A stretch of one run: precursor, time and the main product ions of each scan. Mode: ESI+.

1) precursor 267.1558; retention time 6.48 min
> 267.160[999]
> 227.223[178]
> 201.130[169]
> 109.101[152]
> 233.233[144]
> 85.102[102]

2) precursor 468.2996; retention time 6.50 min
> 468.299[999]
> 133.084[419]
> 283.184[234]
> 373.705[195]
> 465.376[185]
> 389.243[180]
> 457.301[180]
> 363.315[175]
> 457.823[175]
> 289.167[166]

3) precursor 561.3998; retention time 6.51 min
> 561.398[999]
> 406.173[99]
> 171.114[83]
> 253.005[83]
> 337.244[80]
> 435.323[80]
> 558.338[80]
> 187.109[75]
> 191.107[72]
> 263.217[72]

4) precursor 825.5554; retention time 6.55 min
> 825.554[999]
> 823.448[63]
> 647.272[50]
> 427.265[45]
> 822.567[45]
> 235.140[43]
> 435.209[43]
> 555.271[43]
> 203.105[42]
> 211.095[42]

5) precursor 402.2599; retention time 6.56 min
> 402.255[999]
> 400.303[708]
> 229.174[330]
> 365.317[330]
> 261.101[320]
> 201.025[310]
> 400.254[310]
> 307.676[301]
> 190.994[281]
> 194.941[281]

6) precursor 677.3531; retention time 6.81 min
> 677.352[999]
> 557.403[265]
> 558.411[135]
> 597.469[113]
> 675.401[104]
> 133.076[95]
> 277.137[86]
> 329.212[82]
> 144.075[80]
> 454.339[80]

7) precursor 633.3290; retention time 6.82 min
> 633.324[999]
> 513.378[221]
> 334.243[209]
> 315.200[169]
> 630.367[156]
> 127.080[148]
> 283.180[144]
> 301.241[144]
> 397.227[140]
> 294.142[136]

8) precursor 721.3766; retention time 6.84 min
> 721.377[999]
> 601.429[290]
> 717.435[112]
> 394.212[100]
> 340.241[97]
> 349.285[88]
> 239.126[85]
> 235.063[83]
> 328.238[80]
> 603.405[80]

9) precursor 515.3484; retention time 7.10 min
> 89.059[999]
> 436.374[934]
> 177.112[794]
> 377.215[766]
> 133.087[747]
> 197.228[691]
> 221.139[663]
> 333.178[616]
> 239.151[597]
> 435.371[560]

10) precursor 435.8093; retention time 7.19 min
> 133.088[999]
> 94.077[749]
> 329.188[731]
> 427.295[660]
> 416.366[642]
> 177.105[625]
> 208.054[625]
> 218.097[625]
> 326.783[625]
> 125.097[589]

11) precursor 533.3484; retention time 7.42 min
> 533.349[999]
> 531.362[173]
> 331.171[135]
> 177.115[132]
> 83.086[104]
> 435.327[104]
> 530.870[104]
> 302.224[99]
> 227.129[97]
> 87.044[94]

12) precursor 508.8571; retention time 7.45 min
> 493.404[999]
> 494.418[833]
> 500.357[796]
> 484.281[759]
> 133.092[703]
> 456.307[666]
> 166.094[647]
> 455.316[647]
> 136.075[629]
> 441.230[611]

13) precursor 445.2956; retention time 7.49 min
> 445.296[999]
> 177.114[126]
> 329.193[117]
> 443.293[82]
> 211.240[61]
> 184.890[41]
> 320.694[40]
> 329.691[40]
> 165.156[38]
> 221.142[38]

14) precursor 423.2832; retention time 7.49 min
> 423.282[999]
> 405.346[149]
> 133.085[139]
> 89.059[121]
> 85.100[101]
> 97.099[99]
> 266.184[94]
> 188.101[89]
> 164.106[81]
> 398.252[81]

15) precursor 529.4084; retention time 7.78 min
> 529.410[999]
> 449.385[250]
> 450.390[143]
> 301.211[102]
> 471.396[99]
> 193.083[93]
> 306.260[93]
> 409.358[85]
> 187.114[82]
> 449.446[82]

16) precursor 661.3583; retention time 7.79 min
> 661.359[999]
> 541.408[212]
> 239.090[111]
> 621.340[87]
> 493.343[82]
> 658.451[82]
> 201.166[77]
> 277.261[72]
> 581.462[72]
> 347.202[70]

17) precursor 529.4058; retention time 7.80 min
> 529.409[999]
> 449.386[477]
> 450.383[236]
> 95.092[172]
> 151.101[172]
> 393.088[162]
> 87.046[148]
> 325.136[133]
> 239.145[128]
> 181.094[123]

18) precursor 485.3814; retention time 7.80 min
> 485.384[999]
> 483.454[174]
> 483.359[165]
> 405.365[148]
> 89.064[135]
> 335.166[126]
> 406.370[122]
> 344.036[117]
> 376.989[117]
> 141.082[109]

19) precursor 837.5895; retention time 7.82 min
> 837.601[999]
> 589.328[164]
> 717.510[141]
> 211.145[137]
> 736.515[133]
> 524.409[124]
> 735.932[115]
> 596.135[110]
> 641.365[110]
> 671.544[106]

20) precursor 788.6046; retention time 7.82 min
> 691.492[999]
> 133.088[983]
> 177.114[758]
> 205.163[628]
> 417.241[596]
> 503.440[500]
> 283.180[483]
> 87.044[467]
> 89.056[467]
> 345.171[435]

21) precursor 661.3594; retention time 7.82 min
> 661.360[999]
> 541.415[272]
> 389.251[119]
> 611.181[109]
> 136.066[106]
> 287.146[94]
> 542.408[94]
> 215.143[91]
> 217.137[91]
> 577.060[91]

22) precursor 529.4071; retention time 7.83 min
> 529.407[999]
> 275.212[255]
> 141.160[228]
> 289.134[228]
> 244.226[208]
> 184.893[174]
> 149.132[168]
> 259.124[154]
> 449.386[154]
> 470.973[154]

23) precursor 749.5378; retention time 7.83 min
> 749.538[999]
> 746.586[48]
> 648.485[44]
> 629.461[32]
> 747.504[25]
> 553.724[24]
> 513.353[22]
> 747.154[22]
> 649.486[21]
> 396.216[20]

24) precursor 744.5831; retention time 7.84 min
> 744.585[999]
> 647.474[621]
> 133.089[346]
> 177.113[346]
> 648.479[308]
> 395.250[200]
> 727.549[200]
> 134.093[194]
> 117.094[184]
> 649.477[178]

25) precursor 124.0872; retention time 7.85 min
> 124.088[999]
> 124.035[288]
> 123.115[245]
> 123.092[237]
> 124.105[186]
> 124.056[127]

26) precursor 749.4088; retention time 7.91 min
> 749.411[999]
> 629.450[339]
> 630.447[122]
> 167.066[113]
> 350.750[104]
> 309.145[95]
> 498.730[95]
> 669.515[95]
> 581.640[82]
> 405.321[76]

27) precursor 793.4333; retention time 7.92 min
> 793.437[999]
> 673.482[264]
> 169.087[127]
> 195.025[123]
> 648.453[123]
> 698.387[123]
> 180.071[113]
> 215.168[109]
> 630.470[109]
> 101.099[102]

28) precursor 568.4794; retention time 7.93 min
> 568.483[999]
> 551.448[423]
> 552.454[260]
> 257.251[181]
> 135.085[146]
> 177.114[132]
> 225.105[114]
> 554.503[114]
> 328.202[103]
> 89.058[100]

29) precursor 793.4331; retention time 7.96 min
> 793.433[999]
> 673.482[177]
> 693.491[123]
> 379.220[115]
> 267.155[105]
> 790.562[97]
> 291.278[94]
> 294.154[94]
> 674.495[87]
> 721.963[79]

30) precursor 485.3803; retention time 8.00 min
> 485.381[999]
> 134.089[96]
> 453.347[96]
> 483.536[93]
> 269.807[90]
> 370.788[90]
> 81.031[80]
> 173.149[80]
> 115.114[77]
> 235.131[77]

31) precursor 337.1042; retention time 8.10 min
> 337.105[999]
> 151.098[200]
> 151.983[153]
> 177.178[153]
> 234.038[146]
> 302.805[140]
> 81.081[133]

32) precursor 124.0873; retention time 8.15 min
> 124.086[999]
> 124.041[185]
> 123.082[168]
> 124.165[134]

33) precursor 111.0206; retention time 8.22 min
> 100.008[999]
> 74.934[694]
> 91.008[666]
> 109.124[278]

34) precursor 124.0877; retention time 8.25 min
> 124.087[999]
> 123.091[218]
> 124.039[218]

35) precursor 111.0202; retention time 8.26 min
> 100.011[999]
> 109.017[894]
> 90.000[841]

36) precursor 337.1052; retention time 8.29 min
> 337.101[999]
> 216.144[128]
> 276.278[94]
> 279.272[89]
> 105.873[72]
> 312.202[72]

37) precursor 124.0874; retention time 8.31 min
> 124.085[999]
> 123.091[228]
> 124.111[219]

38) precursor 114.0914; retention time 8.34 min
> 114.091[999]
> 114.116[81]

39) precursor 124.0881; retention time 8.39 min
> 124.086[999]
> 107.060[112]

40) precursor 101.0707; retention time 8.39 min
> 101.072[999]

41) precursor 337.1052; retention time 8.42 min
> 337.105[999]
> 170.068[223]
> 199.116[211]
> 321.320[211]
> 135.166[205]
> 335.178[205]
> 335.204[186]
> 240.225[174]
> 95.086[155]
> 320.289[143]

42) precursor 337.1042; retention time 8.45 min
> 337.104[999]
> 97.068[315]
> 101.071[315]
> 319.284[252]
> 268.269[212]
> 319.181[181]
> 251.162[173]
> 233.108[126]
> 296.909[126]

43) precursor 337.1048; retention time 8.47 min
> 337.110[999]
> 335.181[144]
> 212.069[126]
> 335.319[117]
> 322.316[112]
> 180.915[108]
> 119.941[81]
> 244.845[81]
> 224.105[59]
> 290.154[59]

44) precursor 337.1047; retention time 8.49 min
> 337.106[999]
> 335.152[149]
> 321.314[145]
> 335.183[145]
> 223.097[135]
> 128.108[121]
> 217.034[117]
> 233.223[112]
> 318.236[112]
> 293.191[107]

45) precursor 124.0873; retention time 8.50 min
> 124.088[999]
> 103.857[32]

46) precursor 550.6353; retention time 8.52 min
> 550.627[999]
> 281.297[200]
> 438.361[200]
> 299.316[188]
> 190.912[170]
> 252.030[170]
> 284.177[164]
> 541.001[157]
> 237.059[151]
> 222.136[145]

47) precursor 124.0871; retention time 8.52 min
> 124.088[999]
> 123.080[175]
> 123.979[113]
> 123.932[109]
> 123.906[106]
> 124.030[95]

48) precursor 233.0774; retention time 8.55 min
> 233.081[999]
> 215.085[233]
> 151.077[173]
> 123.034[158]
> 185.891[158]
> 216.067[143]

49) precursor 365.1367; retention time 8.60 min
> 365.133[999]
> 108.084[312]
> 331.298[268]
> 363.176[250]
> 175.027[241]
> 336.772[214]
> 349.271[214]
> 329.130[178]
> 363.257[170]
> 238.145[80]

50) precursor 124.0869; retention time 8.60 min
> 124.087[999]
> 123.092[100]
> 123.939[83]
> 124.052[77]
> 123.899[74]
> 124.036[68]
> 123.961[65]

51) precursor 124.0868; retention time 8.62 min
> 124.086[999]
> 107.055[61]

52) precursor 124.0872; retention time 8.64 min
> 124.087[999]
> 80.651[86]

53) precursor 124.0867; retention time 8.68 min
> 124.087[999]
> 124.040[92]
> 124.110[74]
> 124.239[40]
> 124.179[27]
> 124.454[22]

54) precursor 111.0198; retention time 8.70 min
> 111.090[999]
> 111.073[446]
> 110.071[428]
> 111.052[375]
> 111.130[161]

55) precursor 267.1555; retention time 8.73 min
> 267.156[999]
> 265.135[187]
> 193.108[132]
> 207.096[114]
> 249.152[96]
> 237.903[36]

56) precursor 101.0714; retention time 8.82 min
> 101.071[999]
> 101.089[230]

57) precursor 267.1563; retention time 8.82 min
> 165.126[999]
> 147.050[969]
> 139.074[908]
> 227.009[787]
> 99.081[757]
> 249.152[636]
> 265.137[606]
> 153.093[575]
> 80.933[545]

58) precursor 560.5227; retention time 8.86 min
> 560.519[999]
> 322.129[589]
> 292.083[553]
> 184.887[535]
> 527.504[517]
> 165.100[500]
> 285.285[446]
> 367.261[410]
> 428.221[375]
> 117.094[357]

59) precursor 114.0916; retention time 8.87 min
> 114.092[999]
> 114.068[206]

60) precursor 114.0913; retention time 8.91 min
> 114.091[999]
> 96.426[179]

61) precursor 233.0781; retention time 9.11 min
> 233.078[999]
> 192.903[139]
> 185.887[124]

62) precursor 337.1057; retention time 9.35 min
> 337.104[999]
> 319.282[78]
> 151.090[65]
> 191.147[63]
> 335.224[57]
> 291.164[37]
> 220.056[33]
> 335.149[33]
> 319.186[31]
> 335.178[31]

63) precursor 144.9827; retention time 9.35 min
> 144.985[999]
> 123.964[287]
> 121.961[269]
> 131.966[226]
> 122.980[217]
> 103.952[148]
> 121.982[148]

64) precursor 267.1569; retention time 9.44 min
> 267.154[999]
> 167.109[162]
> 145.105[153]
> 233.076[148]
> 209.106[118]
> 243.037[113]
> 251.204[103]
> 184.102[93]
> 132.988[89]
> 233.152[74]

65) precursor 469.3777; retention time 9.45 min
> 469.378[999]
> 287.183[291]
> 390.094[181]
> 244.835[173]
> 466.525[173]
> 467.377[173]
> 451.430[142]
> 375.283[134]
> 467.527[134]
> 466.344[126]

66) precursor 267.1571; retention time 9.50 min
> 267.155[999]
> 209.117[131]
> 250.155[105]
> 249.148[89]

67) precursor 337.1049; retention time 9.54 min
> 337.104[999]
> 80.947[101]
> 219.059[83]
> 335.223[83]
> 335.186[77]
> 268.150[70]
> 112.902[61]
> 289.969[58]
> 335.300[55]
> 226.145[52]

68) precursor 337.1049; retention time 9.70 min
> 337.105[999]
> 172.138[139]
> 335.223[122]
> 191.900[113]
> 239.101[104]
> 319.251[104]
> 300.208[96]
> 322.251[82]
> 335.177[70]
> 242.057[65]

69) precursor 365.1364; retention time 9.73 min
> 365.134[999]
> 226.958[226]
> 105.031[160]
> 263.120[132]
> 158.963[127]
> 246.187[127]
> 117.854[116]
> 363.200[116]
> 151.093[105]
> 115.116[99]

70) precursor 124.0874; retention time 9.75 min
> 124.086[999]
> 123.089[216]
> 124.060[90]
> 124.053[67]
> 124.125[63]
> 124.036[56]
> 123.963[53]

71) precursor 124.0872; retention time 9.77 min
> 124.086[999]
> 88.938[61]

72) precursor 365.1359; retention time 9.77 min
> 365.136[999]
> 217.092[287]
> 184.898[243]
> 92.046[235]
> 111.119[235]
> 363.177[226]
> 225.104[209]
> 151.111[200]
> 331.189[200]
> 323.106[191]

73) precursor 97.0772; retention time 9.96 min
> 97.076[999]
> 97.407[70]
> 97.484[62]
> 97.116[54]

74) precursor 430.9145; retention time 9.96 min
> 226.951[999]
> 158.965[266]
> 429.236[182]
> 227.030[175]
> 279.903[169]
> 227.958[162]
> 362.931[156]
> 357.858[130]
> 133.067[123]
> 353.183[117]

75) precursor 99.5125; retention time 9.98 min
> 88.004[999]
> 78.999[440]
> 74.937[290]
> 98.002[280]
> 94.947[270]
> 97.013[270]
> 97.956[240]
> 87.007[230]
> 88.021[230]

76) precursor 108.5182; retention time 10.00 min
> 97.012[999]
> 88.003[531]
> 98.013[519]
> 100.015[519]
> 97.028[480]
> 88.024[468]
> 104.019[455]
> 92.008[430]
> 96.011[417]
> 105.999[405]

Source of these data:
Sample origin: Homo sapiens
MS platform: maXis
Preparation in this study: Swabs extracted in 50:50 ethanol-water, dried and resuspended with internal standards; UPLC C18 reverse phase, Maxis Impact II QTOF, positive ESI, data-dependent MS/MS.
Sample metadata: time: Week 8; clinical group: healthy; material: skin swab, lower back; method: reverse phase C18, positive ESI, Maxis Impact II
Study: Lululemon clothes study
